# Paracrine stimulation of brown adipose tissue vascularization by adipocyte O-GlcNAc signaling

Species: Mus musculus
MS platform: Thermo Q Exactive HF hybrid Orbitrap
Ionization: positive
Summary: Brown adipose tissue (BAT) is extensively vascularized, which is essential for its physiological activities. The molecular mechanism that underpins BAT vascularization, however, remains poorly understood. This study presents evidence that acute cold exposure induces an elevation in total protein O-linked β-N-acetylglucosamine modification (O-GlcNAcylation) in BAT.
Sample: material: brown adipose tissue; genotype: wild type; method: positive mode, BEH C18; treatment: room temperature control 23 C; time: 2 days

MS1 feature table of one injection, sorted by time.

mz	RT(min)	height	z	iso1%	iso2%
171.0331	12.62	1.8e6	-	-	-
96.9720	12.62	1.6e6	-	-	-
157.0175	12.62	1.2e6	-	-	-
87.9716	12.62	9.9e5	-	-	-
117.9458	12.62	6.5e5	-	-	-
110.0089	12.62	5.8e5	-	-	-
185.0488	12.62	5.5e5	-	-	-
129.0035	12.62	5.3e5	-	-	-
218.9107	12.62	4.7e5	-	-	-
247.0854	12.62	4.5e5	-	-	-
279.9298	12.62	4.2e5	-	-	-
280.6185	12.62	3.6e5	-	-	-
360.1050	12.62	3.4e5	-	-	-
149.9722	12.63	3.6e6	-	-	-
179.0229	12.63	2.4e6	-	-	-
246.9439	12.63	2.1e6	-	-	-
261.9193	12.63	1.9e6	-	-	-
162.9916	12.63	1.7e6	-	-	-
143.9970	12.63	1.6e6	-	-	-
118.9820	12.63	1.2e6	-	-	-
159.9565	12.63	1.1e6	-	-	-
118.9903	12.63	1.1e6	-	-	-
167.0229	12.63	1.1e6	-	-	-
158.9725	12.63	9.7e5	-	-	-
194.1155	12.63	9.4e5	-	-	-
128.9639	12.63	9.2e5	-	-	-
130.9653	12.63	7.4e5	-	-	-
150.0157	12.63	7.3e5	-	-	-
174.9916	12.63	6.4e5	-	-	-
207.0544	12.63	5.6e5	-	-	-
186.0087	12.63	5.2e5	-	-	-
124.9760	12.63	4.1e5	-	-	-
264.9544	12.63	3.8e5	-	-	-
88.5152	12.63	3.2e5	-	-	-
323.5919	12.63	3.1e5	-	-	-
195.0179	12.63	2.9e5	-	-	-
159.9694	12.64	3.2e6	-	-	-
248.9006	12.64	2.8e6	-	-	-
146.9967	12.64	2.5e6	-	-	-
232.9283	12.64	1.8e6	-	-	-
247.9037	12.64	1.4e6	-	-	-
100.9320	12.64	9.1e5	-	-	-
277.8916	12.64	6.9e5	-	-	-
246.8624	12.64	6.0e5	-	-	-
153.0052	12.64	5.6e5	-	-	-
240.1571	12.64	4.9e5	-	-	-
245.8655	12.64	4.3e5	-	-	-
98.9755	12.64	4.1e5	-	-	-
171.9929	12.64	4.0e5	-	-	-
168.9827	12.64	3.9e5	-	-	-
360.8479	12.64	3.1e5	-	-	-
85.9560	12.64	3.1e5	-	-	-
474.8339	12.64	3.0e5	-	-	-
344.8755	12.65	1.1e6	-	-	-
217.0749	12.65	9.7e5	-	-	-
92.9498	12.65	7.7e5	-	-	-
228.8948	12.65	6.6e5	-	-	-
366.2315	12.65	5.8e5	-	-	-
292.1148	12.65	5.5e5	-	-	-
256.0403	12.65	5.0e5	-	-	-
247.9291	12.65	4.4e5	-	-	-
188.9186	12.65	4.2e5	-	-	-
372.1051	12.65	4.1e5	-	-	-
120.9425	12.65	3.8e5	-	-	-
110.9569	12.65	3.7e5	-	-	-
152.9473	12.65	3.7e5	-	-	-
146.9742	12.65	3.7e5	-	-	-
280.9267	12.65	3.5e5	-	-	-
346.8686	12.65	3.0e5	-	-	-
210.0894	12.65	3.0e5	-	-	-
282.9050	12.65	3.0e5	-	-	-
191.0230	12.65	4.6e6	1	8	-
262.9162	12.65	3.8e6	-	-	-
160.1811	12.65	3.7e6	1	7	-
203.0594	12.65	3.6e6	1	8	-
122.9750	12.65	3.1e6	-	-	-
118.9640	12.65	2.3e6	-	-	-
121.9874	12.65	2.1e6	-	-	-
70.9806	12.65	1.8e6	-	-	-
89.9612	12.65	1.8e6	-	-	-
383.7566	12.65	1.6e6	2	49	-
131.9754	12.65	1.5e6	-	-	-
103.0068	12.65	1.3e6	-	-	-
84.9586	12.65	1.2e6	-	-	-
221.0698	12.65	9.9e5	-	-	-
142.9593	12.65	8.2e5	-	-	-
146.1654	12.65	8.2e5	-	-	-
88.9911	12.65	8.0e5	-	-	-
129.9598	12.65	7.6e5	-	-	-
120.9594	12.65	7.4e5	-	-	-
194.1179	12.65	7.4e5	-	-	-
123.9829	12.65	7.2e5	-	-	-
107.9717	12.65	7.1e5	-	-	-
209.0335	12.65	6.7e5	-	-	-
180.9019	12.65	6.5e5	-	-	-
175.0281	12.65	6.4e5	-	-	-
160.9903	12.65	6.1e5	-	-	-
113.9769	12.65	6.0e5	-	-	-
278.8885	12.65	5.6e5	-	-	-
179.9030	12.65	5.5e5	-	-	-
320.2349	12.65	4.9e5	-	-	-
124.9726	12.65	4.9e5	-	-	-
135.9622	12.65	4.6e5	-	-	-
235.0855	12.65	4.6e5	-	-	-
134.9807	12.65	4.6e5	-	-	-
117.9822	12.65	4.5e5	-	-	-
136.0000	12.65	4.1e5	-	-	-
84.9458	12.65	3.8e5	-	-	-
204.0191	12.65	3.7e5	-	-	-
138.9896	12.65	3.5e5	-	-	-
130.9632	12.66	2.9e6	-	-	-
193.0387	12.66	1.7e6	-	-	-
127.9643	12.66	1.7e6	-	-	-
302.2604	12.66	1.5e6	2	36	-
84.9615	12.66	1.1e6	-	-	-
181.9032	12.66	1.0e6	-	-	-
192.0087	12.66	1.0e6	-	-	-
91.9566	12.66	7.9e5	-	-	-
170.9781	12.66	7.9e5	-	-	-
232.8905	12.66	7.0e5	-	-	-
162.9894	12.66	6.9e5	-	-	-
603.5236	12.66	6.9e5	1	37	-
179.9784	12.66	5.4e5	-	-	-
132.0621	12.66	4.2e5	-	-	-
144.9570	12.66	4.1e5	-	-	-
207.0163	12.66	3.5e5	-	-	-
165.9852	12.66	3.3e5	-	-	-
160.9826	12.67	6.8e5	-	-	-
186.9812	12.67	6.0e5	-	-	-
76.9533	12.67	5.4e5	-	-	-
99.5124	12.67	5.1e5	-	-	-
245.1151	12.67	4.6e5	-	-	-
184.9957	12.67	4.3e5	-	-	-
146.0031	12.67	4.0e5	-	-	-
187.0055	12.67	3.9e5	-	-	-
169.9808	12.67	3.2e5	-	-	-
146.9549	12.67	3.1e5	-	-	-
102.9324	12.67	3.0e5	-	-	-
157.9880	12.67	3.0e5	-	-	-
109.9672	12.67	3.0e5	-	-	-
116.9722	12.68	4.4e6	-	-	-
587.5494	12.68	2.0e6	1	43	-
99.9693	12.68	1.8e6	-	-	-
154.9649	12.68	1.7e6	-	-	-
106.9437	12.68	1.3e6	-	-	-
163.9652	12.68	1.1e6	-	-	-
96.9378	12.68	1.1e6	-	-	-
97.0042	12.68	9.9e5	-	-	-
114.9565	12.68	9.9e5	-	-	-
147.9522	12.68	9.7e5	-	-	-
101.9647	12.68	7.3e5	-	-	-
115.9643	12.68	5.7e5	-	-	-
137.9546	12.68	3.9e5	-	-	-
295.1943	12.68	3.7e5	-	-	-
438.7932	12.68	3.5e5	-	-	-
128.9563	12.68	3.5e5	-	-	-
88.0216	12.68	3.4e5	-	-	-
162.9538	12.68	3.4e5	-	-	-
97.0230	12.68	3.1e5	-	-	-
100.9570	12.69	3.2e6	-	-	-
127.9562	12.69	2.8e6	-	-	-
104.9483	12.69	2.6e6	-	-	-
108.9594	12.69	2.3e6	-	-	-
139.9635	12.69	2.0e6	-	-	-
173.9618	12.69	1.8e6	-	-	-
118.9675	12.69	1.8e6	-	-	-
126.9677	12.69	1.4e6	-	-	-
565.5671	12.69	1.4e6	1	42	-
102.1279	12.69	1.4e6	-	-	-
133.9618	12.69	1.1e6	-	-	-
90.9487	12.69	9.9e5	-	-	-
117.9799	12.69	9.6e5	-	-	-
115.0148	12.69	8.8e5	-	-	-
132.9433	12.69	5.4e5	-	-	-
102.9545	12.69	4.2e5	-	-	-
84.9628	12.69	4.0e5	-	-	-
322.9516	12.69	3.3e5	-	-	-
152.9694	12.70	4.1e6	-	-	-
161.9698	12.70	2.5e6	-	-	-
184.9858	12.70	1.6e6	-	-	-
213.1675	12.70	6.2e5	-	-	-
120.9432	12.70	4.4e5	-	-	-
177.9929	12.70	4.3e5	-	-	-
140.9959	12.70	3.9e5	-	-	-
95.9736	12.70	3.7e5	-	-	-
178.9851	12.71	4.8e6	-	-	-
276.9461	12.71	4.1e5	-	-	-
119.9754	12.71	3.8e5	-	-	-
290.9256	12.71	3.3e5	-	-	-
205.9880	12.72	1.8e6	-	-	-
87.0817	12.72	5.2e5	-	-	-
132.9606	12.72	4.4e5	-	-	-
139.9881	12.72	4.9e5	-	-	-
196.9756	12.72	3.4e5	-	-	-
180.9806	12.73	1.9e6	-	-	-
191.0004	12.74	3.1e5	-	-	-
158.9742	12.75	7.6e5	-	-	-
105.0386	12.75	4.8e5	-	-	-
74.0601	12.76	2.1e6	-	-	-
194.9801	12.76	8.9e5	-	-	-
399.2960	12.76	4.4e5	2	45	-
235.9728	12.76	4.0e5	-	-	-
104.0308	12.76	3.2e5	-	-	-
170.1178	12.76	3.0e5	-	-	-
282.2791	12.77	3.7e6	-	-	-
141.0504	12.77	3.1e6	-	-	-
338.3417	12.77	1.4e6	-	-	-
400.7776	12.77	7.4e5	2	46	-
163.1119	12.77	6.0e5	-	-	-
242.2116	12.77	5.8e5	-	-	-
408.7637	12.77	4.0e5	-	-	-
307.0838	12.77	4.0e5	-	-	-
205.0160	12.77	3.6e5	-	-	-
762.6008	12.77	3.6e5	-	-	-
309.0841	12.77	3.6e5	-	-	-
407.2822	12.77	3.1e5	2	43	-
284.2948	12.78	3.8e5	-	-	-
256.2636	12.79	9.3e5	-	-	-
151.0054	12.79	9.0e5	-	-	-
325.1434	12.79	6.4e5	-	-	-
192.9797	12.79	2.7e6	-	-	-
172.1334	12.79	9.5e5	-	-	-
130.0338	12.79	5.0e5	-	-	-
171.9897	12.79	4.5e5	-	-	-
286.8827	12.80	5.8e5	-	-	-
196.9959	12.80	3.2e5	-	-	-
207.1593	12.81	4.4e6	-	-	-
96.9628	12.81	1.8e6	-	-	-
280.2635	12.81	4.9e5	-	-	-
198.9939	12.82	4.8e5	-	-	-
161.0566	12.82	4.1e5	-	-	-
174.9893	12.83	4.9e5	-	-	-
413.7855	12.84	2.7e6	2	50	-
192.9797	12.84	2.3e6	-	-	-
250.9923	12.84	2.2e6	-	-	-
217.0046	12.84	3.8e5	-	-	-
459.7984	12.84	3.2e5	-	-	-
109.0242	12.85	4.6e6	-	-	-
95.0085	12.85	3.8e6	-	-	-
788.6166	12.85	2.6e6	1	39	13
113.0191	12.85	2.5e6	-	-	-
421.7716	12.85	2.5e6	2	60	-
88.9533	12.85	1.4e6	-	-	-
224.9932	12.85	1.3e6	-	-	-
200.9739	12.85	8.1e5	-	-	-
167.0661	12.85	7.2e5	-	-	-
421.2730	12.85	5.9e5	-	-	-
506.3613	12.85	5.5e5	1	31	-
251.1235	12.85	5.4e5	-	-	-
222.9976	12.85	4.3e5	-	-	-
87.0822	12.85	4.1e5	-	-	-
145.9546	12.86	5.0e6	-	-	-
141.0140	12.86	3.8e6	-	-	-
153.0504	12.86	3.8e6	-	-	-
210.9776	12.86	6.1e5	-	-	-
139.0348	12.86	5.4e5	-	-	-
202.9708	12.86	5.3e5	-	-	-
426.7666	12.86	4.7e5	2	79	-
288.8795	12.86	4.3e5	-	-	-
339.1828	12.86	3.6e5	-	-	-
128.0708	12.86	3.6e5	-	-	-
254.8566	12.86	3.6e5	-	-	-
174.9758	12.86	4.6e6	1	15	65
96.9628	12.86	3.3e6	-	-	-
181.9792	12.86	2.7e6	-	-	-
143.9508	12.86	2.6e6	-	-	-
105.9631	12.86	2.4e6	-	-	-
160.9601	12.86	2.3e6	1	15	65
98.9598	12.86	1.9e6	1	15	64
184.9791	12.86	1.9e6	-	-	-
183.9762	12.86	1.6e6	-	-	-
152.9510	12.86	1.5e6	-	-	-
107.9600	12.86	1.4e6	-	-	-
167.9636	12.86	1.1e6	-	-	-
425.7689	12.86	1.1e6	2	50	-
186.9759	12.86	9.7e5	-	-	-
109.9588	12.86	9.5e5	-	-	-
185.9750	12.86	9.0e5	-	-	-
238.8843	12.86	8.3e5	-	-	-
90.9487	12.86	8.1e5	-	-	-
188.9747	12.86	7.0e5	-	-	-
169.9605	12.86	6.3e5	-	-	-
237.0131	12.86	6.0e5	-	-	-
171.9593	12.86	4.7e5	-	-	-
296.8738	12.86	4.3e5	-	-	-
427.7664	12.86	4.0e5	-	-	-
204.9696	12.86	3.8e5	-	-	-
170.9445	12.86	3.8e5	-	-	-
270.9104	12.86	3.6e5	-	-	-
294.8769	12.86	3.3e5	-	-	-
146.9488	12.86	3.3e5	-	-	-
180.9839	12.86	3.1e5	-	-	-
118.0864	12.87	5.0e6	-	-	-
149.0028	12.87	4.8e6	-	-	-
158.9633	12.87	4.0e6	-	-	-
135.0234	12.87	1.9e6	-	-	-
192.9927	12.87	6.5e5	-	-	-
168.9476	12.87	5.5e5	-	-	-
240.8812	12.87	4.4e5	-	-	-
165.0705	12.87	3.7e5	-	-	-
242.8800	12.87	3.3e5	-	-	-
153.0704	12.88	3.5e6	1	4	-
121.0078	12.88	2.8e6	-	-	-
121.0442	12.88	1.9e6	-	-	-
91.0391	12.88	1.4e6	-	-	-
570.2834	12.88	6.2e5	1	32	-
522.2838	12.88	5.1e5	-	-	-
280.6185	12.88	5.1e5	-	-	-
304.6185	12.88	4.7e5	-	-	-
292.6186	12.88	3.8e5	-	-	-
135.9567	12.88	3.7e5	-	-	-
181.0290	12.88	3.5e5	-	-	-
87.0825	12.88	3.0e5	-	-	-
153.0340	12.89	1.0e6	-	-	-
136.0620	12.89	3.1e5	-	-	-
107.0285	12.90	2.8e6	-	-	-
99.5124	12.90	1.5e6	-	-	-
100.5102	12.91	5.7e5	-	-	-
151.0548	12.91	3.6e5	-	-	-
93.0129	12.92	1.8e6	-	-	-
145.9901	12.93	5.4e5	-	-	-
116.9636	12.93	4.2e5	-	-	-
157.9781	12.93	3.4e5	-	-	-
182.0238	12.94	4.0e6	1	3	-
136.9898	12.94	1.5e6	-	-	-
148.0023	12.94	1.0e6	-	-	-
139.9531	12.94	5.2e5	-	-	-
148.9535	12.94	3.9e5	-	-	-
121.9663	12.95	4.7e5	-	-	-
135.9820	12.95	1.2e6	-	-	-
102.9682	12.95	6.2e5	-	-	-
131.9300	12.95	5.9e5	-	-	-
122.9296	12.95	5.8e5	-	-	-
117.9916	12.95	4.0e5	-	-	-
117.9713	12.96	2.8e6	1	3	-
102.9478	12.96	2.6e6	-	-	-
158.9980	12.96	1.4e6	-	-	-
105.9713	12.96	1.2e6	-	-	-
128.9873	12.96	8.3e5	-	-	-
166.0128	12.96	7.9e5	-	-	-
74.9529	12.96	7.9e5	-	-	-
191.0243	12.96	3.4e5	-	-	-
169.0086	12.96	3.1e5	-	-	-
113.9639	12.97	3.4e6	-	-	-
90.9478	12.97	3.0e6	-	-	-
119.9506	12.97	2.8e6	-	-	-
89.9400	12.97	1.4e6	-	-	-
103.9557	12.97	1.0e6	-	-	-
72.9373	12.97	1.0e6	-	-	-
177.0086	12.97	8.8e5	-	-	-
213.9593	12.97	7.7e5	-	-	-
122.9740	12.97	6.0e5	-	-	-
252.9738	12.97	5.0e5	-	-	-
294.9197	12.98	1.5e6	1	5	-
281.9120	12.98	4.5e5	-	-	-
153.9925	12.98	3.9e5	-	-	-
231.9697	12.98	3.5e5	-	-	-
163.9725	12.98	3.2e5	-	-	-
207.9667	12.98	3.1e5	-	-	-
71.9294	12.98	3.0e5	-	-	-
117.9349	12.99	8.1e5	-	-	-
133.9662	13.00	1.8e6	-	-	-
161.9815	13.01	3.0e6	1	3	11
118.9428	13.01	2.4e6	1	3	-
164.9774	13.01	1.2e6	-	-	-
105.9349	13.02	1.9e6	-	-	-
196.0032	13.03	1.8e6	1	4	-
173.0290	13.03	1.8e6	-	-	-
179.9921	13.03	4.1e5	-	-	-
136.9544	13.04	4.4e5	-	-	-
159.0134	13.05	1.3e6	-	-	-
129.9554	13.06	3.7e5	-	-	-
147.9659	13.07	5.9e5	-	-	-
280.9041	13.07	3.2e5	-	-	-
91.9556	13.08	5.9e5	-	-	-
131.9506	13.14	4.8e6	-	-	-
143.9592	13.14	1.5e6	-	-	-
143.9592	13.17	1.5e6	-	-	-
191.9720	13.23	1.2e6	-	-	-
163.9658	13.24	2.9e5	-	-	-
113.9639	13.26	3.4e6	-	-	-
128.9509	13.28	2.9e6	-	-	-
114.9717	13.35	1.6e6	-	-	-
143.9592	13.37	1.2e6	-	-	-
128.9509	13.43	3.5e6	-	-	-
177.9562	13.44	1.0e6	-	-	-
158.9616	13.46	1.3e6	-	-	-
98.9843	13.46	1.0e6	-	-	-
135.9456	13.49	4.6e5	-	-	-
118.0864	13.52	2.4e6	-	-	-
163.9405	13.53	5.6e5	-	-	-
98.9843	13.54	1.2e6	-	-	-
181.9875	13.58	1.7e6	-	-	-
128.9509	13.63	4.4e6	-	-	-
143.9592	13.66	1.1e6	-	-	-
130.9666	13.66	4.2e5	-	-	-
159.9694	13.67	2.7e6	-	-	-
170.9819	13.69	1.0e6	-	-	-
98.9843	13.70	1.1e6	-	-	-
128.9509	13.72	4.4e6	-	-	-
